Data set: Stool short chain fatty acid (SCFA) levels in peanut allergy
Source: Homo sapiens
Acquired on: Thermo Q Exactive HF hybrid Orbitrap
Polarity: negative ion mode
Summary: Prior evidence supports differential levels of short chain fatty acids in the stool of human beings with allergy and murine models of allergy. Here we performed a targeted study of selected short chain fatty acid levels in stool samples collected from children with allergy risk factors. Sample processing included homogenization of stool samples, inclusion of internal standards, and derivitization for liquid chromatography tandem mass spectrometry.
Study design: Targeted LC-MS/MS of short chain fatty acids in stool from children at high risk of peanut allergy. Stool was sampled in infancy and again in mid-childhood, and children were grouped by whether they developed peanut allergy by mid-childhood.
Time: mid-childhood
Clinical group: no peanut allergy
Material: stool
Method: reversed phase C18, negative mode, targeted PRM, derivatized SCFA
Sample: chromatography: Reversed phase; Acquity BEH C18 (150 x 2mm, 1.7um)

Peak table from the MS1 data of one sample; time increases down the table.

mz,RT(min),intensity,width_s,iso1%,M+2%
334.066,6.54,8.3e3,2,-,-
180.813,6.54,6.7e3,8,-,-
207.976,6.54,6.7e3,8,-,-
354.106,6.54,8.1e3,3,-,-
158.014,6.54,5.9e3,28,-,-
267.887,6.54,5.8e3,8,-,-
482.878,6.54,5.5e3,19,-,-
216.937,6.54,5.4e3,13,-,-
364.200,6.55,1.1e4,2,-,-
181.016,6.55,1.0e4,2,-,-
179.034,6.55,9.6e3,4,-,-
267.082,6.55,5.2e3,4,-,-
278.078,6.56,1.5e4,3,-,-
199.899,6.56,7.3e3,1,-,-
166.014,6.56,6.3e3,21,-,-
318.875,6.56,6.0e3,5,-,-
237.908,6.56,5.8e3,14,-,-
435.894,6.56,5.3e3,3,-,-
237.956,6.56,5.0e3,20,-,-
336.041,6.56,8.8e3,2,-,-
161.893,6.56,5.4e3,8,-,-
329.839,6.56,5.3e3,15,-,-
323.901,6.57,6.4e3,52,-,-
185.006,6.57,5.9e3,28,-,-
392.847,6.57,5.6e3,9,-,-
341.074,6.57,5.5e3,1,-,-
207.878,6.57,6.6e3,31,-,-
235.962,6.57,5.3e3,3,-,-
160.841,6.57,5.2e3,6,-,-
169.086,6.57,5.1e3,5,-,-
196.946,6.57,9.6e3,22,-,-
199.899,6.57,7.5e3,2,-,-
363.876,6.57,5.0e3,15,-,-
250.083,6.58,5.4e3,3,-,-
433.837,6.58,5.3e3,2,-,-
345.865,6.58,5.0e3,6,-,-
193.932,6.58,5.7e3,15,-,-
182.921,6.59,9.0e3,3,-,-
333.895,6.60,6.4e3,28,-,-
288.915,6.60,5.6e3,22,-,-
354.897,6.60,5.5e3,4,-,-
237.898,6.60,5.1e3,20,-,-
198.922,6.60,4.8e3,8,-,-
207.976,6.60,6.3e3,11,-,-
224.913,6.60,5.1e3,8,-,-
264.909,6.60,5.7e3,16,-,-
468.897,6.60,5.5e3,4,-,-
199.058,6.60,5.3e3,18,-,-
160.915,6.60,4.8e3,12,-,-
238.083,6.61,1.7e4,3,-,-
400.111,6.61,1.0e4,2,-,-
199.899,6.61,8.8e3,3,-,-
415.867,6.61,5.9e3,9,-,-
235.862,6.61,1.2e4,18,-,-
222.961,6.61,9.6e3,57,-,-
249.905,6.61,7.7e3,22,-,-
179.981,6.61,6.1e3,5,-,-
234.934,6.61,6.0e3,50,-,-
482.878,6.61,5.6e3,17,-,-
362.147,6.62,9.6e3,2,-,-
182.921,6.62,1.1e4,11,-,-
276.063,6.62,1.1e4,2,-,-
352.920,6.62,9.3e3,8,-,-
271.902,6.62,5.1e3,3,-,-
209.079,6.63,2.5e4,18,-,-
280.094,6.63,1.0e4,3,-,-
271.925,6.63,7.0e3,4,-,-
276.980,6.63,5.4e3,6,-,-
443.831,6.63,4.9e3,5,-,-
382.912,6.63,5.2e3,14,-,-
171.946,6.63,4.8e3,2,-,-
354.897,6.64,5.8e3,3,-,-
181.017,6.64,1.2e4,4,-,-
187.934,6.64,6.5e3,20,-,-
207.984,6.64,5.1e3,12,-,-
365.902,6.64,4.9e3,4,-,-
299.115,6.64,4.9e3,1,-,-
309.964,6.65,1.9e4,3,-,-
211.046,6.65,1.1e4,4,-,-
377.951,6.65,6.1e3,2,-,-
255.011,6.65,5.8e3,3,-,-
204.937,6.65,5.3e3,17,-,-
216.966,6.65,5.5e3,5,-,-
164.895,6.65,4.8e3,16,-,-
215.010,6.66,2.5e4,3,-,-
299.935,6.66,6.7e3,2,-,-
356.924,6.66,5.2e3,9,-,-
180.812,6.66,6.6e3,11,-,-
302.092,6.66,6.1e3,3,-,-
261.893,6.66,5.9e3,6,-,-
300.986,6.66,5.2e3,5,-,-
169.086,6.66,5.0e3,7,-,-
329.111,6.67,1.1e4,3,-,-
254.942,6.67,5.6e3,4,-,-
374.907,6.67,3.0e4,136,-,-
174.998,6.67,1.9e4,5,-,-
199.899,6.67,9.8e3,6,-,-
196.921,6.67,8.3e3,17,-,-
349.116,6.67,6.7e3,3,-,-
249.030,6.67,6.2e3,4,-,-
422.945,6.67,5.4e3,12,-,-
244.960,6.67,5.0e3,6,-,-
271.050,6.67,5.0e3,6,-,-
308.089,6.67,4.9e3,2,-,-
388.913,6.67,4.9e3,2,-,-
345.865,6.67,4.8e3,7,-,-
263.150,6.68,4.8e3,4,-,-
187.873,6.68,5.1e3,18,-,-
422.209,6.69,1.7e4,3,-,-
473.155,6.69,1.0e4,2,-,-
424.205,6.69,6.6e3,2,-,-
259.919,6.69,5.9e3,5,-,-
162.838,6.69,5.6e3,20,-,-
224.883,6.69,5.1e3,14,-,-
386.232,6.70,2.5e4,3,32,-
448.220,6.70,1.6e4,3,-,-
234.052,6.70,1.4e4,3,-,-
165.894,6.70,6.3e3,32,-,-
163.039,6.70,5.2e3,4,-,-
468.898,6.70,5.0e3,2,-,-
249.032,6.70,7.0e3,3,-,-
156.987,6.70,5.2e3,16,-,-
276.922,6.70,5.1e3,1,-,-
365.889,6.71,1.4e4,10,-,-
421.201,6.71,6.5e3,3,-,-
265.851,6.71,8.0e3,62,-,-
256.937,6.71,6.5e3,38,-,-
276.980,6.71,5.3e3,9,-,-
178.062,6.71,9.7e3,3,-,-
382.087,6.71,8.0e3,3,-,-
214.948,6.71,6.6e3,6,-,-
308.907,6.71,6.4e3,34,-,-
443.832,6.71,4.8e3,9,-,-
331.090,6.72,1.8e4,3,-,-
238.047,6.72,1.2e4,3,-,-
306.068,6.72,6.1e3,2,-,-
304.071,6.72,1.3e4,3,-,-
390.892,6.72,4.8e3,10,-,-
177.952,6.73,7.1e3,46,-,-
421.843,6.73,6.7e3,6,-,-
427.152,6.73,6.0e3,2,-,-
167.071,6.73,6.0e3,17,-,-
364.157,6.73,5.4e3,2,-,-
267.887,6.73,6.2e3,8,-,-
359.853,6.73,4.9e3,3,-,-
323.939,6.73,4.8e3,7,-,-
174.914,6.74,2.5e4,8,-,-
216.937,6.74,6.6e3,8,-,-
492.806,6.74,5.5e3,8,-,-
261.893,6.74,5.2e3,6,-,-
254.927,6.74,5.9e3,14,-,-
377.844,6.74,5.0e3,7,-,-
296.891,6.75,8.0e3,62,-,-
294.915,6.75,6.9e3,3,-,-
239.123,6.75,5.0e3,15,-,-
189.921,6.75,4.9e3,10,-,-
396.882,6.75,5.8e3,12,-,-
243.124,6.75,5.1e3,8,-,-
364.200,6.76,8.2e3,2,-,-
254.942,6.76,5.1e3,7,-,-
156.915,6.76,5.0e3,2,-,-
355.126,6.76,1.8e4,3,-,-
154.014,6.76,1.5e4,4,-,-
390.875,6.76,1.2e4,67,-,-
199.899,6.76,8.9e3,3,-,-
438.874,6.76,8.1e3,38,-,-
458.862,6.76,8.0e3,61,-,-
193.932,6.76,6.0e3,2,-,-
194.966,6.76,5.6e3,8,-,-
161.893,6.76,5.0e3,7,-,-
160.841,6.76,4.9e3,10,-,-
355.856,6.77,6.2e3,8,-,-
334.881,6.77,4.9e3,9,-,-
261.920,6.77,4.8e3,2,-,-
215.868,6.77,2.5e4,62,-,-
282.129,6.77,1.6e4,5,-,-
387.093,6.77,4.8e3,2,-,-
319.105,6.78,2.5e4,3,22,-
339.912,6.78,8.4e3,40,-,-
333.896,6.78,6.2e3,13,-,-
453.927,6.78,4.8e3,8,-,-
199.899,6.78,9.3e3,3,-,-
335.100,6.78,6.6e3,2,-,-
244.888,6.79,5.7e3,5,-,-
248.891,6.79,5.1e3,31,-,-
280.008,6.80,5.5e3,17,-,-
290.949,6.80,5.3e3,8,-,-
171.946,6.80,5.9e3,1,-,-
267.848,6.80,5.8e3,10,-,-
224.913,6.80,5.2e3,4,-,-
160.841,6.80,5.0e3,2,-,-
332.932,6.80,4.9e3,4,-,-
365.111,6.81,8.4e3,3,-,-
182.921,6.81,9.7e3,5,-,-
442.894,6.82,1.5e4,64,-,-
165.030,6.82,1.0e4,3,-,-
356.925,6.82,5.1e3,4,-,-
356.137,6.83,1.1e4,2,-,-
489.872,6.83,6.0e3,16,-,-
199.058,6.83,4.8e3,3,-,-
